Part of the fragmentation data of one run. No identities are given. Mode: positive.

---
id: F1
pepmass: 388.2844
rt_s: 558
mz_values: [72.939,101.058,111.043,121.011,123.009,124.009,125.005,126.987,137.009,139.005,141.003,151.038,153.021,154.998,156.003,157.015,158.015,163.038,167.034,171.029,173.008,177.117,181.051,191.074,197.095,235.132,236.133,253.144]
intensity_values: [10,12,22,13,100,14,14,9,31,32,12,10,19,32,11,66,15,21,26,18,29,9,11,13,10,23,11,45]

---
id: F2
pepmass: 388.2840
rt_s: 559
mz_values: [101.057,120.991,121.024,123.008,124.009,129.053,137.023,139.004,141.001,141.016,153.021,154.999,157.016,171.029,172.034,173.009,174.011,181.049,185.045,187.041,191.070,192.070,213.072,235.138,253.147,264.147,271.153,373.963]
intensity_values: [33,10,11,100,29,21,17,79,13,13,11,43,41,15,15,32,12,22,17,10,17,13,12,12,27,10,12,11]

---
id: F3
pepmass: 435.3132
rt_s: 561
mz_values: [61.077,140.995,144.988,151.080,179.995,181.044,190.943,193.052,193.081,194.056,195.049,197.054,209.047,210.047,211.061,230.026,257.152,270.063,305.178,306.163,307.169,313.215,319.079,321.171,356.848,393.296,395.978,435.312]
intensity_values: [8,9,11,9,8,9,8,43,8,13,8,11,100,8,12,10,8,8,8,8,8,8,10,11,8,10,9,11]

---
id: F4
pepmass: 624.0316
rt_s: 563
mz_values: [331.952,351.959,393.969,413.975,415.972,455.987,457.982,475.992,477.989,540.005,541.007,558.014,622.028,624.031]
intensity_values: [1,2,3,2,2,2,1,3,5,12,2,4,100,3]

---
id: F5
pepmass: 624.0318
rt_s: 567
mz_values: [269.936,287.947,331.953,351.959,393.970,413.976,415.971,455.986,457.981,475.992,477.987,540.004,541.007,558.015,622.029,624.032]
intensity_values: [1,1,2,1,3,2,2,3,1,4,5,13,2,4,100,3]

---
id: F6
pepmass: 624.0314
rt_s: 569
mz_values: [289.942,331.954,351.959,393.969,413.976,415.971,455.987,475.993,477.988,540.005,541.005,558.015,622.029,624.032]
intensity_values: [1,1,1,3,2,2,3,3,5,12,1,4,100,3]

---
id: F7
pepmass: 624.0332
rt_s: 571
mz_values: [269.937,289.942,331.954,351.959,393.970,413.976,415.972,455.987,457.981,475.994,477.989,540.004,541.007,558.013,622.029,624.031]
intensity_values: [1,1,2,2,2,2,2,3,1,3,5,13,1,4,100,2]

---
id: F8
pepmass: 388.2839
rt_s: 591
mz_values: [101.059,115.964,121.013,122.011,123.010,124.008,129.054,137.026,139.003,141.023,149.024,149.878,151.042,153.016,154.999,157.016,171.029,173.006,177.052,181.051,191.076,195.066,209.082,233.118,235.131,253.143,322.979,363.268]
intensity_values: [53,26,25,17,74,18,22,16,100,25,38,15,21,47,47,46,17,24,17,18,18,21,18,18,32,23,15,20]

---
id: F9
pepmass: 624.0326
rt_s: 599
mz_values: [331.954,351.959,393.968,413.976,415.971,455.985,475.992,477.988,540.005,541.005,558.015,622.029,624.031]
intensity_values: [1,1,3,2,2,2,3,5,11,2,4,100,2]

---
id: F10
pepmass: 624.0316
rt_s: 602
mz_values: [289.942,329.956,331.953,351.959,393.970,413.976,415.971,455.986,475.992,477.989,540.005,541.006,558.016,622.029,624.032]
intensity_values: [1,1,2,1,3,2,2,2,3,5,12,2,4,100,2]

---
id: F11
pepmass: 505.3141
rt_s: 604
mz_values: [91.106,118.999,133.085,137.009,153.004,172.076,177.984,188.106,219.025,233.929,242.887,250.278,285.080,287.145,297.078,311.944,330.973,335.902,336.122,337.025,337.127,338.132,339.132,361.059,366.865,369.054,383.158,505.311]
intensity_values: [5,5,5,4,8,5,6,5,7,4,5,6,5,6,5,5,5,5,13,5,100,17,5,5,5,5,6,6]

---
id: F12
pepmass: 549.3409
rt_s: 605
mz_values: [145.017,150.136,158.962,161.008,170.092,190.047,192.973,196.992,199.098,236.957,271.136,286.926,297.952,321.869,331.172,331.216,339.104,339.141,344.185,345.248,351.261,360.112,380.146,381.154,382.159,383.149,413.986,467.085]
intensity_values: [5,6,5,5,6,6,6,6,6,6,5,6,6,6,12,5,6,5,5,6,5,6,18,100,19,15,6,6]

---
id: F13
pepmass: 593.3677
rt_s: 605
mz_values: [115.079,142.951,160.031,171.063,172.924,176.070,186.121,188.014,241.075,262.097,262.873,268.902,285.010,288.143,297.027,323.958,331.173,335.217,377.228,415.095,424.173,425.182,425.253,425.769,426.183,427.132,427.177,593.370]
intensity_values: [9,10,9,8,8,8,8,7,8,7,8,9,8,7,9,8,7,7,8,7,9,100,8,8,33,7,12,10]

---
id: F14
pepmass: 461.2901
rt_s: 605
mz_values: [129.099,138.025,141.962,147.942,157.933,167.844,173.128,189.165,191.945,192.940,193.084,218.105,218.184,243.005,275.012,282.168,293.101,293.155,294.108,295.102,299.055,301.142,318.880,339.258,345.237,353.197,387.196,415.168]
intensity_values: [8,6,6,7,6,6,6,6,6,6,6,6,7,6,7,8,100,6,26,12,8,6,6,6,7,6,6,8]

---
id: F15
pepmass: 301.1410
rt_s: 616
mz_values: [76.969,91.053,117.073,119.051,125.099,125.974,135.105,137.053,137.134,148.928,152.042,169.000,169.106,171.081,171.112,176.947,181.095,191.948,192.913,202.934,205.004,212.237,219.125,233.151,235.253,254.872,257.232,267.018]
intensity_values: [10,35,9,9,12,10,10,11,10,11,13,12,8,10,10,11,10,9,12,13,10,100,13,11,11,10,9,10]

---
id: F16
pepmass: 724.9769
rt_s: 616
mz_values: [117.092,175.035,221.074,248.966,304.171,374.781,393.089,394.298,422.919,437.020,455.982,499.016,522.845,528.830,540.019,602.018,620.949,639.683,658.220,663.967,665.924,681.946,683.946,701.963,702.951,703.959,711.955,713.942]
intensity_values: [11,10,10,10,11,12,10,10,13,10,11,12,11,11,14,10,11,11,11,16,11,12,22,100,14,52,15,10]

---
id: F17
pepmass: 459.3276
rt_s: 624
mz_values: [133.046,133.927,134.048,147.066,149.046,150.049,160.970,176.067,185.109,199.874,227.025,229.081,239.184,245.107,283.028,284.800,285.044,293.103,299.064,301.051,303.921,327.230,335.188,365.142,421.111,437.847,440.308,459.328]
intensity_values: [13,5,11,6,7,6,6,6,8,6,6,6,6,5,9,6,8,5,9,6,5,5,6,6,5,5,6,100]

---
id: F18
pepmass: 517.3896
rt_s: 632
mz_values: [164.985,165.982,179.000,180.001,180.980,181.976,194.995,196.000,196.975,197.010,197.976,198.010,198.989,210.994,213.007,214.008,214.985,229.001,248.019,277.112,278.112,295.123,309.135,311.114,322.243,343.222,515.388,517.393]
intensity_values: [52,18,100,23,38,20,60,27,23,79,20,24,41,40,49,21,19,82,19,30,18,27,28,15,13,16,14,68]

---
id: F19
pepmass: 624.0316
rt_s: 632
mz_values: [289.946,331.952,351.959,373.963,393.970,395.965,413.976,415.971,455.984,457.983,475.992,477.986,540.004,541.005,558.014,622.028,624.031]
intensity_values: [1,3,2,1,3,1,2,2,2,1,3,6,13,2,3,100,2]

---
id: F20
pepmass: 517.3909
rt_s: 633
mz_values: [164.984,179.000,180.003,180.982,194.995,196.977,197.009,198.005,198.989,210.991,211.987,213.007,214.006,214.985,215.023,229.003,230.003,230.995,231.018,233.057,247.012,277.106,293.103,294.105,309.134,311.122,317.239,517.390]
intensity_values: [45,100,17,44,48,30,62,24,46,13,25,33,20,41,11,42,23,15,14,12,12,17,15,17,34,14,11,62]

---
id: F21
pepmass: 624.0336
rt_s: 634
mz_values: [331.953,351.959,393.969,413.975,415.973,455.987,475.994,477.989,540.005,541.005,558.014,622.029,624.030]
intensity_values: [1,1,3,2,2,2,2,5,11,2,4,100,2]

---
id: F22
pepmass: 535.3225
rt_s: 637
mz_values: [147.083,162.049,163.996,177.116,184.892,189.163,199.124,233.154,233.984,235.134,236.731,248.214,253.082,277.914,283.087,317.207,334.199,345.101,349.237,351.250,359.023,381.155,393.297,393.349,394.292,408.147,414.084,535.321]
intensity_values: [10,12,15,12,10,11,11,12,12,11,10,10,10,10,11,11,11,10,10,11,12,15,13,11,13,10,10,100]

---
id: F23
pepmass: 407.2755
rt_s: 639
mz_values: [113.079,118.969,149.030,179.995,181.010,184.070,186.146,198.995,201.174,218.992,223.908,251.150,265.263,266.271,271.988,281.171,283.171,287.135,292.291,295.151,297.174,327.225,329.152,360.293,362.163,373.230,402.425,407.276]
intensity_values: [4,4,5,4,4,8,5,4,5,4,4,4,4,4,4,10,4,5,5,14,4,19,5,4,5,5,5,100]

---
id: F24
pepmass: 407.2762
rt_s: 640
mz_values: [137.110,139.075,147.042,147.131,158.997,162.949,165.054,205.038,211.016,211.189,217.085,255.103,264.272,265.170,273.120,281.172,286.337,287.243,295.154,327.225,334.312,346.206,361.165,374.209,390.335,405.257,405.291,407.276]
intensity_values: [4,4,3,4,4,4,4,4,4,4,4,4,4,4,4,9,3,4,21,25,4,4,4,4,4,6,4,100]

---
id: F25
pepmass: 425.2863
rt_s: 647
mz_values: [109.101,118.084,131.008,132.107,133.045,148.986,166.013,177.788,184.888,184.979,191.010,217.023,230.989,232.078,264.878,270.835,271.168,287.183,290.025,297.034,311.137,315.111,354.184,405.285,406.270,422.450,423.257,425.286]
intensity_values: [18,10,11,9,9,9,10,10,10,9,9,9,11,10,8,8,12,9,9,10,9,10,9,12,9,12,14,100]

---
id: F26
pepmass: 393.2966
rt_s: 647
mz_values: [121.103,149.023,149.134,156.984,169.016,170.994,173.009,174.991,179.990,181.053,184.889,184.986,185.009,227.056,281.175,290.110,313.168,322.255,323.304,349.204,349.236,353.033,353.279,367.195,391.160,391.277,391.317,393.298]
intensity_values: [6,31,6,10,7,9,13,12,6,10,6,7,7,8,14,6,8,7,7,10,15,7,6,9,7,6,8,100]

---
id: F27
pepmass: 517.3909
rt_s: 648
mz_values: [164.985,166.980,179.001,180.981,182.996,194.997,195.995,196.974,197.011,198.006,198.989,210.990,211.991,213.005,214.006,214.984,215.984,229.001,247.013,277.111,291.125,293.103,295.117,296.124,309.135,311.115,405.265,517.393]
intensity_values: [51,13,100,37,10,71,10,31,53,13,17,42,22,54,16,38,12,85,11,14,17,14,32,16,21,19,10,63]

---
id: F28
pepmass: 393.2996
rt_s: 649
mz_values: [95.089,108.049,120.080,123.078,125.007,126.978,130.881,134.095,140.983,148.083,149.024,156.084,162.053,170.996,173.012,189.005,225.048,233.156,257.058,281.176,322.254,331.177,343.112,349.238,362.317,391.225,391.276,393.297]
intensity_values: [8,8,7,7,7,8,7,26,8,7,16,8,7,7,9,10,8,7,7,21,7,7,10,14,8,10,8,100]

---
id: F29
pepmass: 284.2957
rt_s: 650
mz_values: [87.949,97.068,102.092,107.091,129.125,133.099,134.097,135.099,140.117,166.173,167.992,169.089,170.101,174.101,187.105,189.055,192.853,210.097,210.128,215.890,220.898,228.226,231.871,233.906,245.910,259.243,282.221,284.297]
intensity_values: [8,8,8,6,6,13,13,7,7,7,7,7,7,7,7,6,7,7,14,7,7,8,8,7,7,8,20,100]

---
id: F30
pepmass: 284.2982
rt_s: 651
mz_values: [93.872,95.087,100.077,111.119,113.062,121.103,125.098,128.107,131.048,134.099,135.114,149.140,167.088,169.157,173.084,184.125,185.122,192.105,194.872,211.131,211.892,215.145,230.893,233.908,241.135,265.255,271.215,284.298]
intensity_values: [9,6,7,7,6,6,7,6,8,11,11,8,7,7,8,7,6,6,7,7,7,6,6,8,8,7,8,100]

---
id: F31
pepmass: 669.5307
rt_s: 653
mz_values: [143.982,151.151,162.054,162.913,179.005,180.989,181.088,229.000,281.059,299.847,300.795,301.181,339.232,367.134,393.309,507.423,508.146,508.423,513.232,584.427,622.032,653.515,654.519,655.421,655.525,656.414,667.406,669.530]
intensity_values: [13,13,13,12,19,13,12,12,17,13,13,15,76,13,15,39,17,19,16,14,23,24,12,14,13,13,19,100]

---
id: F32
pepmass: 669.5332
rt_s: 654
mz_values: [161.029,197.014,202.036,213.017,221.155,229.024,246.077,311.302,312.760,339.230,340.236,350.120,359.319,394.310,447.738,507.423,507.483,508.427,509.415,510.414,513.253,583.424,594.877,601.500,651.522,666.662,667.408,669.530]
intensity_values: [14,13,13,13,13,17,13,22,13,29,14,14,13,15,18,37,17,40,16,17,17,24,16,16,15,17,36,100]

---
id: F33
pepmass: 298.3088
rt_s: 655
mz_values: [61.917,102.089,109.100,119.031,121.098,135.051,135.079,135.118,149.131,156.082,159.081,171.187,173.096,184.887,185.113,186.112,193.003,193.061,199.087,203.891,213.125,225.153,228.226,240.233,241.037,257.269,283.079,298.309]
intensity_values: [10,7,7,7,7,8,8,9,7,9,9,8,9,7,20,8,8,9,7,7,8,9,7,8,7,7,7,100]

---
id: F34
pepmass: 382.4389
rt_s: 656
mz_values: [107.082,114.127,123.123,135.116,140.139,147.118,151.113,151.152,153.006,161.134,162.036,165.068,168.124,170.159,171.971,178.127,198.179,200.151,206.949,212.229,215.082,215.251,240.263,257.106,283.026,290.898,293.177,382.437]
intensity_values: [8,9,8,20,8,10,10,10,11,8,8,9,14,8,9,9,8,8,8,8,10,12,8,11,9,8,8,100]

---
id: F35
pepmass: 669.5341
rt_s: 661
mz_values: [134.114,167.019,179.000,195.005,215.009,215.994,221.085,256.151,264.988,281.112,311.302,315.196,339.235,340.236,393.313,454.385,507.429,508.430,509.428,583.416,586.426,604.367,622.052,651.522,653.524,667.414,667.656,669.532]
intensity_values: [8,9,8,9,8,8,9,8,10,8,15,9,56,27,20,10,48,24,10,22,8,8,10,8,9,24,8,100]

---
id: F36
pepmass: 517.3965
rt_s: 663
mz_values: [149.964,164.987,165.984,176.986,179.003,180.003,180.981,181.981,182.994,194.997,196.976,197.012,198.013,198.992,210.993,211.990,213.008,214.987,215.988,229.002,247.016,277.111,295.125,296.126,309.139,311.124,337.130,517.397]
intensity_values: [10,30,13,13,100,12,57,15,11,74,23,50,13,31,22,12,58,47,12,62,20,16,22,14,23,13,15,55]

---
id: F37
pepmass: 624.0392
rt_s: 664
mz_values: [289.946,331.956,351.961,393.973,413.981,415.976,455.990,475.997,477.992,540.010,541.014,558.020,622.034,624.040]
intensity_values: [1,2,2,3,2,2,4,2,5,12,2,4,100,3]

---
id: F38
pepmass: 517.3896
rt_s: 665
mz_values: [89.922,164.985,179.002,179.999,180.980,181.026,181.982,194.996,195.995,196.974,197.011,197.979,198.011,198.991,210.991,213.005,214.983,229.001,233.048,247.010,291.121,293.103,295.118,309.130,311.116,345.119,515.539,517.391]
intensity_values: [10,40,100,29,46,12,11,72,10,17,68,11,13,48,19,63,30,60,11,10,10,9,28,24,14,9,13,37]

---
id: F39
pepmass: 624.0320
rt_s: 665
mz_values: [269.938,331.956,351.956,393.969,413.977,414.959,415.972,455.986,475.992,477.989,540.004,541.004,558.015,622.028,624.033]
intensity_values: [1,2,2,3,2,1,3,3,3,5,13,2,4,100,3]

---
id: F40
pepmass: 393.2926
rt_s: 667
mz_values: [104.066,119.067,134.091,135.097,144.838,149.021,159.999,163.905,164.083,164.932,184.985,192.034,228.068,231.147,246.239,250.156,268.908,281.167,282.173,308.673,322.243,322.275,335.315,346.216,362.855,368.419,391.272,393.293]
intensity_values: [1,1,1,1,1,3,1,1,1,1,1,1,1,1,1,1,1,11,2,1,1,1,1,1,1,1,1,100]

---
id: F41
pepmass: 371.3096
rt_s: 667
mz_values: [101.057,102.060,110.057,111.042,112.044,129.053,130.999,133.092,138.905,149.130,151.105,155.040,157.043,161.016,167.991,172.993,184.884,187.151,197.174,234.182,254.187,284.812,289.125,324.320,332.870,358.153,369.286,369.427]
intensity_values: [100,7,7,52,7,44,7,7,8,7,7,7,8,11,8,7,8,7,9,6,10,6,8,6,7,8,6,18]

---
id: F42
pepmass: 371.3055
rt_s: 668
mz_values: [95.078,101.057,102.061,109.930,111.041,112.043,121.065,123.961,129.049,142.122,146.882,147.060,149.072,184.881,186.112,190.997,214.845,229.109,241.212,255.288,268.980,283.034,283.144,284.812,324.319,327.217,331.008,369.262]
intensity_values: [13,61,21,13,69,11,8,8,100,11,10,10,12,15,8,11,8,10,9,8,9,11,10,10,8,9,10,12]

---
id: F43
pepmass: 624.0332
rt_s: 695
mz_values: [125.991,269.937,289.942,331.954,333.949,351.959,353.954,393.968,413.976,415.971,455.988,475.993,477.989,540.006,541.009,558.016,622.029,624.032]
intensity_values: [1,1,1,1,1,2,1,5,3,2,2,3,6,13,2,4,100,3]

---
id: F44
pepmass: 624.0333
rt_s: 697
mz_values: [331.952,351.960,393.970,413.976,415.973,455.985,475.994,477.991,540.005,541.008,558.014,559.020,622.029,624.034]
intensity_values: [2,1,3,3,2,3,3,5,11,2,5,1,100,2]

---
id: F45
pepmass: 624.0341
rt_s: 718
mz_values: [289.942,331.954,351.959,373.963,393.970,413.977,415.972,455.985,475.992,477.989,540.006,541.007,558.014,622.029,624.034]
intensity_values: [1,2,2,1,4,2,2,3,3,6,13,2,4,100,3]

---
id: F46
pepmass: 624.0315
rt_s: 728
mz_values: [289.944,331.953,351.959,393.970,413.976,415.972,455.985,475.993,477.988,540.005,541.007,558.016,622.028,624.033]
intensity_values: [1,2,1,3,2,2,3,3,4,12,2,4,100,2]

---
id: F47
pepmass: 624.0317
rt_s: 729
mz_values: [289.942,331.952,351.959,393.970,413.976,415.971,455.986,475.992,477.988,540.005,541.007,558.014,622.028,624.033]
intensity_values: [1,2,1,4,2,2,2,3,4,12,2,4,100,3]

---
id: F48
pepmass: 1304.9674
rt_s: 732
mz_values: [44.958,192.957,230.931,272.151,622.032,623.035,680.164,681.957,683.950,684.110,685.949,686.957,701.958,702.138,702.956,703.955,704.088,704.961,705.967,711.952,713.955,714.963,715.952,919.121,924.716,979.102,1041.235,1304.963]
intensity_values: [5,5,6,5,8,5,5,8,16,6,5,5,100,6,9,46,5,14,7,11,7,5,5,5,6,5,5,14]

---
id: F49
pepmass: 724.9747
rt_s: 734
mz_values: [189.026,248.903,256.897,291.798,370.927,391.738,436.981,454.781,457.311,467.475,481.207,525.653,544.133,561.998,582.010,589.811,602.007,614.712,622.029,654.771,681.943,686.019,701.958,702.977,703.953,705.959,711.955,713.953]
intensity_values: [9,9,9,9,9,10,9,11,18,9,9,14,11,9,27,10,11,11,12,10,14,10,100,26,55,9,9,15]

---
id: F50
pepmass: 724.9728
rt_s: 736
mz_values: [94.084,300.948,333.163,373.691,429.060,487.888,494.898,513.168,525.894,527.710,581.365,582.017,582.649,599.272,601.200,617.974,622.026,645.953,681.950,683.943,685.956,701.955,702.968,703.954,704.953,711.958,713.957,714.951]
intensity_values: [9,9,8,9,9,8,9,8,8,8,9,10,9,9,8,15,14,8,20,15,11,100,30,40,15,18,25,11]

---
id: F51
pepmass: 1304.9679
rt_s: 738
mz_values: [214.987,354.344,407.966,582.019,622.030,658.540,663.937,681.957,684.027,684.960,685.896,685.962,701.959,702.963,703.959,704.965,705.966,711.961,721.981,759.089,808.206,921.412,933.246,1008.786,1159.943,1164.340,1267.878,1304.968]
intensity_values: [5,5,5,7,11,5,5,6,7,9,5,8,100,10,45,12,6,21,5,5,6,5,5,5,5,6,7,13]

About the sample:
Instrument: maXis
Sample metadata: run type: blank; method: aqueous extract, maXis
Title: Human dataset
